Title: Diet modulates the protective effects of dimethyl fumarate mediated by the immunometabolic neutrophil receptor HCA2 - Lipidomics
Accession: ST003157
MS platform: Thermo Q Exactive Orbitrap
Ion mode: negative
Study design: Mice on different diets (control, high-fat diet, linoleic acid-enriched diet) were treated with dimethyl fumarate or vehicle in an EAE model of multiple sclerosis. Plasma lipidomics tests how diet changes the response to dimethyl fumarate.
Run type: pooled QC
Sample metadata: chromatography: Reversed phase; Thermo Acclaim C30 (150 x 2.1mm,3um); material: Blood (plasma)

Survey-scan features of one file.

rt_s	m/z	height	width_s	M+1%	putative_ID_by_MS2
578	1737.1147	5.7e5	17	116
578	2447.7283	5.1e5	10	76
578	1636.1503	4.9e5	17	-
578	1761.1130	4.6e5	14	106
582	1021.5251	1.4e6	21	56
582	746.5135	1.4e6	14	58
582	740.5234	9.9e5	17	51	PE 36:3, C41H76NO8P [M-H]-
582	1089.5129	6.0e5	17	50
582	862.5972	5.6e5	17	52
586	878.5928	5.1e6	20	53	PC 40:6, C48H84NO8P [M+HCOO]-
586	810.5664	1.8e6	17	50
586	794.5689	5.9e5	29	-
586	946.5802	5.8e5	17	58	C50H86NNaO12P-
586	756.5192	5.2e5	10	48
586	489.3952	5.0e5	14	-
586	988.5519	4.2e5	29	48
588	1069.5561	4.4e5	40	54
592	861.5516	1.0e7	15	51
592	840.5780	3.4e6	15	52	PC 37:4, C45H82NO8P [M+HCOO]-
592	851.6305	1.8e6	15	54
592	929.5396	1.3e6	15	51
592	997.5269	6.5e5	15	53
592	908.5654	4.8e5	15	42
595	1065.5144	4.3e5	12	58
598	709.5544	3.5e6	14	41
598	777.5422	6.9e5	14	45
600	848.5479	9.3e5	14	52
600	764.5264	6.7e5	14	45	C43H76NO8P [M-H]-
608	812.5838	4.7e6	15	50
608	786.5677	5.5e5	17	52
608	752.5619	5.4e5	19	51
608	880.5705	5.4e5	12	59	C46H84NNaO11P-
608	948.5577	4.2e5	12	56
611	816.5783	6.5e6	19	50	PC 35:2, C43H82NO8P [M+HCOO]-
611	838.5984	4.1e6	16	53
611	722.5149	1.7e6	12	43	C41H74NO7P [M-H]-
611	884.5657	8.9e5	15	-
611	756.5566	7.3e5	19	49	C42H80NO8P [M-H]-
611	952.5531	6.4e5	15	48
611	906.5848	5.9e5	16	49	C48H86NNaO11P-
611	806.5366	4.8e5	15	49
611	1020.5406	4.4e5	15	52
611	974.5738	4.0e5	16	57
614	473.4003	3.4e7	13	35	C31H53O3-
614	947.8092	3.4e6	13	67	C62H107O6-
614	519.4058	3.2e6	13	35
614	896.5647	2.6e6	16	50
614	964.5523	1.7e6	16	50
614	1032.5398	1.2e6	13	54
614	1092.7313	9.4e5	13	-
614	842.5929	8.4e5	19	-
614	1100.5270	7.3e5	13	61
614	509.3769	5.8e5	13	-
614	990.5682	5.3e5	22	51
614	1168.5154	5.1e5	13	51
614	293.1759	4.2e5	16	-	C17H25O4-
614	1058.5557	4.0e5	19	51
618	828.5777	1.9e7	16	49
618	854.5929	6.8e6	26	52	PC 38:4, C46H84NO8P [M+HCOO]-
618	768.5563	2.0e6	16	48	C43H80NO8P [M-H]-
618	922.5806	8.8e5	26	53	C48H86NNaO12P-
618	664.3292	8.1e5	16	43
618	774.5303	7.7e5	16	53
618	748.5303	5.6e5	16	44
618	794.5718	5.6e5	23	46
618	654.3005	5.3e5	16	-
618	678.3810	4.6e5	16	46
621	887.5662	2.9e6	17	52	PI 38:3, C47H85O13P [M-H]-
621	1014.5680	2.4e6	17	57
621	1082.5553	1.3e6	17	65
621	1150.5426	7.1e5	17	65
621	904.6082	5.4e5	17	51
621	1662.1703	4.4e5	13	103
625	878.5931	3.3e7	17	55	PC 40:6, C48H84NO8P [M+HCOO]-
625	946.5802	4.5e6	17	53	C50H86NNaO12P-
625	775.5981	3.4e6	17	47	SM 36:1;O2, C41H83N2O6P [M+HCOO]-
625	818.5731	2.4e6	17	47
625	911.5671	1.3e6	14	51	PI 40:5, C49H85O13P [M-H]-
625	1452.8579	1.2e6	14	87
625	582.5105	8.9e5	10	-
625	715.5761	8.3e5	17	47
625	843.5925	5.1e5	38	48
625	800.5460	4.8e5	20	-
627	778.5613	1.2e7	17	45
627	718.5397	2.0e6	17	44
627	788.5822	1.3e6	20	51
627	892.5332	9.9e5	13	49
627	846.5482	9.6e5	13	51
627	914.5360	5.4e5	13	-
631	824.5452	8.0e6	17	49
631	1426.8417	1.1e6	13	71
631	1606.1214	5.1e5	14	88
631	1706.1554	4.9e5	13	102
634	1638.1667	9.5e5	16	91
634	1538.1352	8.1e5	14	109
634	1584.1198	4.4e5	14	87
634	866.5903	4.1e5	16	-
638	804.5770	1.9e8	17	48
638	744.5554	2.4e7	17	48
638	1564.1518	1.3e7	12	94
638	872.5638	9.8e6	20	49
638	1632.1383	5.2e6	17	92
638	1700.1272	2.4e6	17	97
638	2323.7205	1.9e6	12	142
638	818.5934	1.8e6	17	45
638	2391.7060	1.5e6	12	130
638	1768.1140	1.2e6	20	98
638	794.5455	8.5e5	12	55
638	2459.6937	8.3e5	17	157
638	848.6028	5.4e5	20	70
638	950.5066	4.3e5	17	59
638	2527.6770	4.2e5	17	167
638	886.5796	4.0e5	17	-
641	940.5511	2.9e6	20	49
641	1590.1665	2.7e6	14	91
641	1478.8718	1.7e6	17	77
641	1008.5389	1.4e6	20	52
641	1658.1553	1.2e6	17	103
641	1076.5262	5.5e5	23	-
641	1836.1014	5.2e5	20	94
641	821.5654	5.0e5	20	49
641	2349.7341	4.0e5	14	-
641	2417.7189	4.0e5	14	148
644	1726.1418	7.4e5	17	100
644	487.3789	6.7e5	11	-
644	827.6275	6.2e5	14	36
648	800.5456	5.0e6	17	48
648	1614.1666	4.4e6	17	95
648	1682.1556	1.8e6	17	98
648	1617.1792	1.2e6	14	32
648	1750.1446	8.6e5	20	107
648	790.5407	8.2e5	14	38
648	438.0980	5.3e5	23	-
652	854.5927	1.8e8	18	52	PC 38:4, C46H84NO8P [M+HCOO]-
652	794.5713	1.6e7	18	49
652	1664.1841	1.1e7	18	104
652	880.6064	2.4e6	23	56
652	868.6067	1.9e6	18	51
652	2450.7673	8.2e5	10	60
652	2492.7402	7.1e5	14	-
652	1000.5211	7.0e5	14	-
652	898.6190	5.4e5	24	45
655	922.5797	1.1e7	20	54	C48H86NNaO12P-
655	1732.1706	4.1e6	18	114
655	832.5514	2.1e6	16	52
655	1800.1572	2.0e6	16	100
655	2473.7637	1.2e6	13	149
655	2541.7498	1.0e6	13	149
655	844.5644	8.4e5	16	54
655	2609.7355	6.4e5	13	165
655	936.5957	5.1e5	20	52	C49H88NNaO12P-
655	864.6114	4.2e5	16	45
655	854.4826	4.0e5	13	49
655	871.5794	4.0e5	20	-
658	990.5672	3.8e6	16	55
658	1868.1438	9.1e5	16	114
658	1936.1323	4.9e5	16	114
658	1452.8580	4.4e5	13	74
661	887.5658	1.1e7	16	53	PI 38:3, C47H85O13P [M-H]-
661	1058.5544	1.9e6	13	54
661	955.5534	1.2e6	12	49
661	1126.5411	9.0e5	13	56
661	1697.1597	5.7e5	12	109
661	1765.1436	4.8e5	12	-
661	1194.5278	4.7e5	9	64
664	1708.1710	1.6e6	13	93
664	1776.1577	1.0e6	13	96
664	853.6453	7.2e5	16	-
664	716.5236	5.5e5	16	44
664	1844.1436	4.9e5	19	121
664	361.1632	4.3e5	84	22
667	1640.1832	3.0e6	12	109
667	2426.7678	9.5e5	19	100
667	2494.7508	7.9e5	12	83
667	1673.1586	5.9e5	18	152
667	1590.1678	5.8e5	18	100
667	2562.7349	4.3e5	16	77
670	830.5931	3.0e8	18	50	PC 36:2, C44H84NO8P [M+HCOO]-
670	770.5709	3.2e7	15	46
670	1616.1828	2.5e7	15	102
670	2401.7652	3.9e6	15	157
670	844.6067	2.8e6	18	51	PC 36:2, C44H84NO8P [M+CH3COO]-
670	2469.7512	2.4e6	15	141
670	820.5634	1.2e6	21	54
670	874.6170	7.8e5	18	53
670	847.5828	6.0e5	24	46
673	898.5798	1.2e7	26	52	C46H86NNaO12P-
673	1684.1716	7.3e6	18	102
673	2537.7357	1.2e6	18	140
673	912.5941	6.2e5	24	49
673	771.5174	5.2e5	15	42
677	1752.1577	2.7e6	21	99
677	976.5248	6.6e5	21	48
677	2605.7237	5.5e5	21	142
677	850.5613	4.4e5	24	35
677	581.5264	4.2e5	12	-
679	766.5403	6.1e6	12	46
679	1820.1451	1.3e6	21	99
679	1552.1320	5.7e5	12	112
682	966.5677	4.2e6	33	55
